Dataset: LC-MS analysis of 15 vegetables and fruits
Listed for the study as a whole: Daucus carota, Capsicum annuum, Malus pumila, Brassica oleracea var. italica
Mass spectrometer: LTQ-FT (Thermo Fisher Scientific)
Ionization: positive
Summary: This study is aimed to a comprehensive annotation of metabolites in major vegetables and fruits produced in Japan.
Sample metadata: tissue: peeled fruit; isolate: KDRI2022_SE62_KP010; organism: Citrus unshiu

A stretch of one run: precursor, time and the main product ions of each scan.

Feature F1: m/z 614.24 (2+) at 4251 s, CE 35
# mz | intensity
595.54 | 999
593.10 | 756
554.38 | 650
478.24 | 597
239.23 | 566
235.28 | 402
596.37 | 383
395.19 | 383
220.99 | 360
537.49 | 331
384.43 | 316
296.21 | 282
419.38 | 274
579.03 | 269
582.28 | 269
592.10 | 263
557.53 | 258
461.82 | 248
599.37 | 244
597.28 | 228
806.51 | 227
436.12 | 216

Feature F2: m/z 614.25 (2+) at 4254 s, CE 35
# mz | intensity
596.55 | 999
595.50 | 818
577.03 | 605
586.81 | 594
572.32 | 542
573.38 | 497
441.77 | 492
551.93 | 446
444.40 | 410
254.11 | 357
333.19 | 354
312.32 | 345
557.30 | 340
911.99 | 333
604.34 | 311
390.12 | 302
406.02 | 299
437.25 | 293
453.35 | 286
459.21 | 284
597.15 | 281
462.60 | 265

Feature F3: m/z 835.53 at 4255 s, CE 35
# mz | intensity
816.73 | 999
803.30 | 928
427.25 | 766
817.61 | 724
607.32 | 675
799.10 | 515
757.54 | 495
634.32 | 458
553.63 | 415
647.87 | 386
415.07 | 375
377.38 | 364
589.55 | 364
302.55 | 356
421.63 | 356
390.60 | 330
631.31 | 304
677.23 | 301
315.20 | 291
451.38 | 269
645.22 | 261
359.33 | 243

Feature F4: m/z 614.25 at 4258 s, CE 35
# mz | intensity
595.68 | 999
596.53 | 544
537.54 | 518
597.48 | 505
575.38 | 435
554.86 | 379
586.65 | 373
467.36 | 360
569.34 | 318
495.01 | 301
547.19 | 253
468.22 | 250
567.98 | 242
409.39 | 231
435.18 | 228
517.68 | 222
423.16 | 219
458.35 | 217
579.15 | 207
350.26 | 206
293.29 | 204
440.42 | 188

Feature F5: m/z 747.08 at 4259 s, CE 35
# mz | intensity
711.37 | 999
271.32 | 776
728.17 | 698
729.46 | 624
548.68 | 585
668.13 | 560
645.47 | 483
416.00 | 442
746.75 | 417
596.54 | 416
314.29 | 414
575.82 | 411
574.81 | 375
380.46 | 359
714.19 | 358
649.04 | 337
684.31 | 320
398.06 | 303
482.81 | 286
445.23 | 263
540.57 | 245
338.83 | 244

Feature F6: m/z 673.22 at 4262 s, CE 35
# mz | intensity
655.20 | 999
627.06 | 610
296.39 | 577
649.84 | 484
637.29 | 438
581.34 | 348
635.26 | 343
411.39 | 309
275.17 | 242
673.58 | 226
483.12 | 223
555.24 | 219
264.76 | 208
632.31 | 195
237.05 | 190
613.69 | 175
343.24 | 171
337.41 | 167
641.19 | 165
314.22 | 164
571.61 | 162
435.25 | 158

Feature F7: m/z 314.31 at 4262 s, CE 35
# mz | intensity
296.31 | 999

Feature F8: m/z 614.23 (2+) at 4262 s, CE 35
# mz | intensity
552.12 | 999
567.42 | 862
539.02 | 818
597.33 | 743
559.84 | 683
595.45 | 568
399.29 | 560
579.45 | 529
484.34 | 512
507.57 | 478
586.54 | 473
573.32 | 437
481.48 | 406
444.57 | 400
368.57 | 398
590.42 | 391
322.80 | 387
553.42 | 379
384.40 | 377
591.14 | 358
596.31 | 351
652.96 | 339

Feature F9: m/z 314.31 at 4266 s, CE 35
# mz | intensity
296.27 | 999

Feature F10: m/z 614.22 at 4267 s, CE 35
# mz | intensity
596.15 | 999
254.92 | 581
595.38 | 560
578.14 | 483
552.51 | 385
453.37 | 382
545.37 | 371
265.16 | 367
553.38 | 360
555.68 | 348
513.27 | 335
291.50 | 319
517.40 | 315
605.33 | 293
567.44 | 287
585.37 | 279
268.81 | 269
369.19 | 260
421.16 | 257
376.98 | 254
526.17 | 253
471.38 | 253

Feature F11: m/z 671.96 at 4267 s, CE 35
# mz | intensity
653.38 | 999
639.46 | 719
610.39 | 503
438.20 | 501
633.00 | 477
635.46 | 452
467.36 | 432
395.27 | 431
558.48 | 415
614.49 | 414
283.13 | 400
654.47 | 391
383.19 | 380
409.47 | 357
411.15 | 353
566.06 | 347
481.20 | 339
525.73 | 329
531.55 | 324
277.08 | 323
251.29 | 319
626.32 | 310

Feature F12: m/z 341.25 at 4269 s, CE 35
# mz | intensity
325.23 | 999
307.27 | 44

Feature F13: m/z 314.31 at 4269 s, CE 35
# mz | intensity
296.30 | 999
297.05 | 24

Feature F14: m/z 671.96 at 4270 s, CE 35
# mz | intensity
653.33 | 999
654.46 | 351
420.45 | 328
440.39 | 296
583.55 | 221
327.33 | 215
541.35 | 199
255.05 | 195
295.24 | 177
365.18 | 164
642.11 | 162
655.59 | 162
526.54 | 162
587.60 | 150
612.31 | 149
527.30 | 139
625.24 | 139
412.40 | 139
468.05 | 137
637.48 | 136
264.77 | 136
479.26 | 135

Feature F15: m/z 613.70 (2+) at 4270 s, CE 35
# mz | intensity
596.16 | 999
591.31 | 419
578.25 | 331
567.72 | 238
496.20 | 179
478.29 | 164
398.20 | 140
611.27 | 137
579.34 | 131
385.20 | 130
304.15 | 118
528.89 | 116
413.19 | 113
568.92 | 94
597.71 | 92
337.07 | 91
265.00 | 88
569.90 | 83
319.46 | 79
583.70 | 74
338.95 | 74
231.23 | 66

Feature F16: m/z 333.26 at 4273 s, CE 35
# mz | intensity
297.15 | 999
315.18 | 785
279.18 | 387
287.11 | 239
314.43 | 147
200.94 | 69
284.42 | 62
187.09 | 61
183.04 | 47
169.04 | 35
304.75 | 28
261.18 | 28
273.02 | 26
305.43 | 22
291.24 | 22
285.32 | 21
254.97 | 21

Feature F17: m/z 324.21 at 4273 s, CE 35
# mz | intensity
268.14 | 999
212.07 | 33
306.17 | 23

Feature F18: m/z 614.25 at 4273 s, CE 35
# mz | intensity
568.42 | 999
578.22 | 813
333.28 | 756
597.17 | 622
532.76 | 610
596.31 | 586
582.37 | 564
605.17 | 518
509.56 | 512
295.05 | 484
474.43 | 455
395.42 | 454
521.58 | 454
304.27 | 414
467.84 | 406
579.28 | 353
354.30 | 352
471.90 | 317
299.21 | 305
337.45 | 291
253.39 | 280
274.06 | 276

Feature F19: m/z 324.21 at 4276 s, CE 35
# mz | intensity
268.15 | 999
212.07 | 33

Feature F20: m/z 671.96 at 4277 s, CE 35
# mz | intensity
653.57 | 999
654.56 | 428
635.69 | 352
643.29 | 311
329.32 | 283
597.46 | 277
451.23 | 271
297.08 | 253
625.63 | 229
397.33 | 222
363.28 | 213
639.65 | 200
648.96 | 197
573.00 | 192
411.43 | 190
249.10 | 182
412.48 | 178
585.24 | 158
223.20 | 154
428.36 | 146
387.17 | 145
277.99 | 141

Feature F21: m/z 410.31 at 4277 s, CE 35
# mz | intensity
290.31 | 999
291.36 | 146
392.40 | 73
393.42 | 32

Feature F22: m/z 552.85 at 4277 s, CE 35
# mz | intensity
534.31 | 999
479.10 | 403
492.30 | 298
451.33 | 254
468.04 | 245
535.28 | 232
462.34 | 192
495.26 | 189
516.69 | 187
544.07 | 185
504.68 | 184
237.11 | 168
395.50 | 159
423.40 | 157
488.32 | 156
230.27 | 140
493.37 | 134
436.00 | 131
432.04 | 129
519.38 | 125
268.96 | 122
195.04 | 122

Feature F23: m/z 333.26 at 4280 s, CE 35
# mz | intensity
297.14 | 999
315.10 | 527
279.17 | 365
287.13 | 93
314.48 | 82
201.01 | 72
187.07 | 50
183.22 | 28
313.82 | 28
304.66 | 24
275.21 | 22

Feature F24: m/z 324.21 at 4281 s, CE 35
# mz | intensity
268.15 | 999
212.11 | 31

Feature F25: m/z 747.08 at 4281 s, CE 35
# mz | intensity
726.23 | 999
710.18 | 954
711.22 | 776
499.41 | 755
538.54 | 755
728.29 | 745
730.49 | 744
615.72 | 736
387.36 | 630
695.46 | 573
539.39 | 554
572.64 | 529
558.39 | 492
718.64 | 490
673.31 | 478
382.68 | 455
625.24 | 452
714.16 | 435
481.06 | 432
238.18 | 418
706.19 | 392
472.43 | 382

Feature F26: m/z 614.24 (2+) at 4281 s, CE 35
# mz | intensity
596.32 | 999
467.51 | 801
555.43 | 732
553.45 | 531
595.62 | 483
495.41 | 461
307.25 | 442
386.33 | 331
1049.94 | 317
514.07 | 308
412.86 | 306
523.40 | 288
577.64 | 284
540.20 | 254
441.58 | 251
271.25 | 243
416.18 | 243
567.45 | 243
581.56 | 239
216.21 | 232
304.03 | 217
559.45 | 214

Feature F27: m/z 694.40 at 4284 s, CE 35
# mz | intensity
353.27 | 999
676.72 | 899
634.17 | 880
658.42 | 857
497.38 | 642
675.66 | 606
667.07 | 414
630.26 | 414
496.55 | 395
597.80 | 386
655.77 | 360
636.41 | 341
296.21 | 306
383.31 | 290
479.52 | 281
653.25 | 280
562.17 | 256
371.27 | 236
606.12 | 230
416.44 | 226
662.17 | 222
694.76 | 217

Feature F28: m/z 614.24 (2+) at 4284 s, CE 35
# mz | intensity
596.73 | 999
578.39 | 486
595.57 | 387
438.93 | 373
538.22 | 343
524.27 | 337
249.70 | 319
481.43 | 312
491.34 | 311
517.01 | 278
549.20 | 271
554.27 | 265
307.40 | 264
581.74 | 262
506.30 | 260
314.60 | 257
437.44 | 234
529.65 | 230
585.80 | 230
571.68 | 229
303.91 | 225
286.29 | 225

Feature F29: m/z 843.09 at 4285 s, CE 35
# mz | intensity
796.83 | 999
652.65 | 652
421.23 | 393
362.27 | 391
482.99 | 334
767.63 | 299
323.32 | 263
693.47 | 245
838.04 | 232
669.43 | 222
681.30 | 214
287.02 | 210
403.43 | 197
369.17 | 197
719.72 | 185
373.31 | 178
433.37 | 167
806.70 | 154
259.94 | 150
366.43 | 150
539.97 | 149
431.63 | 143

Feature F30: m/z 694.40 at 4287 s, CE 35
# mz | intensity
497.22 | 999
676.52 | 762
353.25 | 649
675.69 | 447
559.52 | 392
335.31 | 307
657.52 | 267
659.28 | 240
677.23 | 227
536.70 | 225
547.38 | 218
366.25 | 218
607.34 | 186
442.54 | 180
514.85 | 176
455.38 | 165
511.94 | 160
469.62 | 157
449.41 | 150
624.54 | 142
360.37 | 140
650.74 | 135

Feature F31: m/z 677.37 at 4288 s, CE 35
# mz | intensity
658.81 | 999
318.81 | 518
665.06 | 514
659.60 | 449
475.46 | 391
378.89 | 384
545.28 | 377
640.84 | 368
485.25 | 360
615.49 | 330
563.25 | 327
559.28 | 308
422.18 | 288
645.28 | 277
491.05 | 276
541.59 | 274
495.19 | 266
313.13 | 261
579.31 | 229
357.22 | 229
589.56 | 199
397.53 | 190

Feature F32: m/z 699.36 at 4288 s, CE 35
# mz | intensity
537.38 | 999
538.39 | 131
365.21 | 66
347.12 | 34
421.23 | 32

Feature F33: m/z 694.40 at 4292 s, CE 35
# mz | intensity
497.34 | 999
676.66 | 567
353.15 | 467
658.76 | 177
659.49 | 173
525.68 | 128
326.30 | 97
514.86 | 91
546.47 | 73
514.18 | 73
335.41 | 70
465.72 | 70
590.40 | 65
349.35 | 64
675.65 | 61
604.71 | 58
260.83 | 56
243.32 | 56
479.64 | 55
545.41 | 54
403.38 | 53
629.55 | 52

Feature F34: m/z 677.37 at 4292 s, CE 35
# mz | intensity
513.09 | 999
487.16 | 945
345.45 | 855
631.16 | 853
659.67 | 835
353.20 | 820
658.55 | 647
572.59 | 638
632.20 | 626
649.18 | 624
477.09 | 555
605.44 | 523
618.71 | 521
501.31 | 489
438.33 | 476
459.28 | 469
589.84 | 416
566.77 | 391
419.25 | 374
411.09 | 357
529.41 | 349
401.40 | 330

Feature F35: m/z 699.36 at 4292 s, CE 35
# mz | intensity
537.38 | 999
538.35 | 156
365.12 | 67
421.22 | 44
347.15 | 31

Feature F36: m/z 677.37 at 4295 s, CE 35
# mz | intensity
631.12 | 999
561.21 | 825
601.80 | 812
318.32 | 768
603.29 | 719
659.62 | 710
658.96 | 690
604.22 | 644
607.28 | 628
294.89 | 559
636.97 | 558
443.54 | 545
411.09 | 499
529.49 | 479
575.51 | 462
476.40 | 435
470.78 | 423
648.89 | 404
640.73 | 386
417.14 | 352
258.22 | 351
591.20 | 331

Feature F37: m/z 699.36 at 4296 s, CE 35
# mz | intensity
537.37 | 999
538.53 | 130
365.15 | 62
421.28 | 44
347.20 | 36

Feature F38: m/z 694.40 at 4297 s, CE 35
# mz | intensity
677.35 | 999
497.17 | 801
649.46 | 679
354.30 | 636
431.53 | 585
498.35 | 523
660.26 | 497
547.46 | 479
595.95 | 456
477.26 | 429
607.47 | 427
339.25 | 418
457.15 | 409
659.26 | 405
634.69 | 379
413.46 | 357
667.56 | 357
408.20 | 349
399.03 | 341
335.34 | 327
515.98 | 321
353.31 | 317

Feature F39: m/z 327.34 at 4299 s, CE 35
# mz | intensity
310.32 | 999
309.26 | 139

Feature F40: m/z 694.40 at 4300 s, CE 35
# mz | intensity
677.46 | 999
676.58 | 890
605.73 | 709
635.65 | 705
604.64 | 625
649.00 | 428
504.54 | 395
389.27 | 326
261.16 | 316
427.19 | 302
631.53 | 282
678.22 | 260
391.42 | 256
293.16 | 251
660.14 | 230
407.42 | 226
354.13 | 217
451.65 | 216
664.54 | 205
498.24 | 205
575.03 | 194
503.07 | 194

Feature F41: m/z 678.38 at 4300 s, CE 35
# mz | intensity
659.55 | 999
660.31 | 443
534.63 | 402
346.19 | 323
632.24 | 304
317.93 | 291
563.36 | 253
285.34 | 250
325.03 | 240
618.86 | 214
556.87 | 214
617.33 | 203
287.01 | 195
559.38 | 180
389.27 | 163
642.07 | 153
620.56 | 139
678.34 | 133
404.44 | 111
643.38 | 103
602.17 | 101
474.68 | 100

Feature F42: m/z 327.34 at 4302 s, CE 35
# mz | intensity
310.35 | 999
309.26 | 107

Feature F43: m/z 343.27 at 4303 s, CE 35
# mz | intensity
325.27 | 999
307.20 | 36

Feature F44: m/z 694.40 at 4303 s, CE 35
# mz | intensity
677.11 | 999
660.14 | 507
535.78 | 383
666.82 | 379
354.39 | 367
503.14 | 358
678.06 | 296
438.34 | 266
648.20 | 265
631.51 | 240
576.30 | 238
498.31 | 222
635.29 | 222
377.38 | 212
602.81 | 206
389.22 | 206
333.47 | 193
470.88 | 190
549.02 | 174
508.56 | 171
586.57 | 166
606.30 | 163

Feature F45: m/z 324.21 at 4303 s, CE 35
# mz | intensity
268.15 | 999
212.05 | 42
306.17 | 26

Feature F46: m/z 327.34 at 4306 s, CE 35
# mz | intensity
310.40 | 999
309.26 | 147

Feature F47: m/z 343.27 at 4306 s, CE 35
# mz | intensity
325.20 | 999
313.12 | 48
328.11 | 37
307.29 | 33

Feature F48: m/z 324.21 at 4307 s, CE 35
# mz | intensity
268.15 | 999
212.12 | 26
306.17 | 24

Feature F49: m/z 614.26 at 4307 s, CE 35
# mz | intensity
482.78 | 999
595.55 | 665
596.30 | 566
573.53 | 456
433.55 | 440
423.11 | 425
578.38 | 400
596.94 | 387
481.01 | 291
553.41 | 248
441.05 | 248
555.23 | 246
512.23 | 245
473.39 | 240
567.47 | 240
362.26 | 238
335.13 | 221
579.52 | 212
529.36 | 209
582.96 | 202
475.39 | 200
472.58 | 194

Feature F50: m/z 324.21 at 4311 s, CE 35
# mz | intensity
268.15 | 999
212.10 | 35
305.97 | 30

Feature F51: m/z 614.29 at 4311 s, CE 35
# mz | intensity
596.41 | 999
560.09 | 833
572.05 | 575
595.53 | 549
569.64 | 442
556.39 | 437
375.29 | 426
568.34 | 425
441.55 | 396
541.40 | 363
365.29 | 344
350.34 | 318
321.13 | 294
382.40 | 280
565.37 | 267
455.34 | 261
422.33 | 256
605.03 | 251
182.84 | 232
395.22 | 230
390.27 | 214
473.93 | 212

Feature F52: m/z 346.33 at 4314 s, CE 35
# mz | intensity
328.34 | 999
310.29 | 401
293.30 | 29

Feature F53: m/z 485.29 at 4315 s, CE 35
# mz | intensity
467.34 | 999
439.30 | 479
311.20 | 440
411.31 | 421
281.17 | 347
339.22 | 313
353.33 | 295
327.24 | 277
237.07 | 272
443.70 | 256
307.39 | 244
325.16 | 232
425.62 | 207
365.38 | 207
462.71 | 190
431.41 | 170
337.24 | 167
291.08 | 162
390.54 | 157
235.20 | 152
166.30 | 147
470.30 | 136

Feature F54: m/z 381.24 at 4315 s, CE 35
# mz | intensity
363.26 | 999
321.16 | 63
293.22 | 54
364.34 | 34
308.45 | 33
335.17 | 32
195.08 | 25
344.89 | 23
275.29 | 23
372.49 | 21
249.14 | 20

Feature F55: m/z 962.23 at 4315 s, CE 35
# mz | intensity
629.37 | 999
769.07 | 727
459.29 | 565
667.49 | 564
917.23 | 452
849.70 | 445
759.40 | 362
358.94 | 301
915.96 | 280
424.02 | 270
902.61 | 261
775.57 | 230
741.61 | 230
308.34 | 190
944.36 | 179
365.18 | 119
443.12 | 88

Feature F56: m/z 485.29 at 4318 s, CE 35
# mz | intensity
411.28 | 999
467.46 | 949
437.81 | 519
427.21 | 425
280.72 | 424
397.22 | 416
271.13 | 309
238.88 | 244
313.27 | 237
253.23 | 224
307.74 | 221
376.21 | 219
449.87 | 213
423.59 | 211
425.37 | 209
391.23 | 206
295.06 | 197
245.15 | 170
422.59 | 163
476.49 | 163
449.00 | 150
337.17 | 148

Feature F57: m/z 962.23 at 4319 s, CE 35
# mz | intensity
943.79 | 999
876.61 | 659
919.34 | 624
451.94 | 562
731.14 | 245
340.94 | 232
381.17 | 223
649.23 | 213
655.40 | 186
665.41 | 182
651.68 | 131
393.32 | 99
619.68 | 87

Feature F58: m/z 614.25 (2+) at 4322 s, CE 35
# mz | intensity
596.48 | 999
534.99 | 792
639.99 | 591
572.26 | 579
595.70 | 506
336.31 | 475
528.02 | 465
450.20 | 452
585.11 | 422
245.74 | 419
586.23 | 417
434.24 | 409
741.75 | 399
323.21 | 384
326.16 | 322
537.59 | 283
491.69 | 277
484.57 | 267
455.32 | 259
352.44 | 255
443.34 | 254
201.22 | 248

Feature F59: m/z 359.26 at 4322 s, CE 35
# mz | intensity
341.24 | 999
323.24 | 104
270.84 | 98
251.24 | 89
265.24 | 70
342.29 | 56
247.12 | 55
350.32 | 43
135.02 | 33
272.98 | 32
285.17 | 31
226.87 | 29
209.27 | 27
313.35 | 27
297.10 | 24
316.05 | 24
296.23 | 23
331.28 | 23
277.77 | 22
301.06 | 20

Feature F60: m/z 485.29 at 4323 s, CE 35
# mz | intensity
467.10 | 999
411.24 | 737
371.33 | 629
468.49 | 599
399.27 | 598
461.29 | 495
341.17 | 451
423.30 | 442
439.31 | 410
456.29 | 383
425.18 | 373
267.09 | 333
194.95 | 327
397.57 | 319
337.36 | 306
466.19 | 286
297.11 | 267
427.48 | 240
431.33 | 220
295.27 | 207
476.68 | 201
323.04 | 200
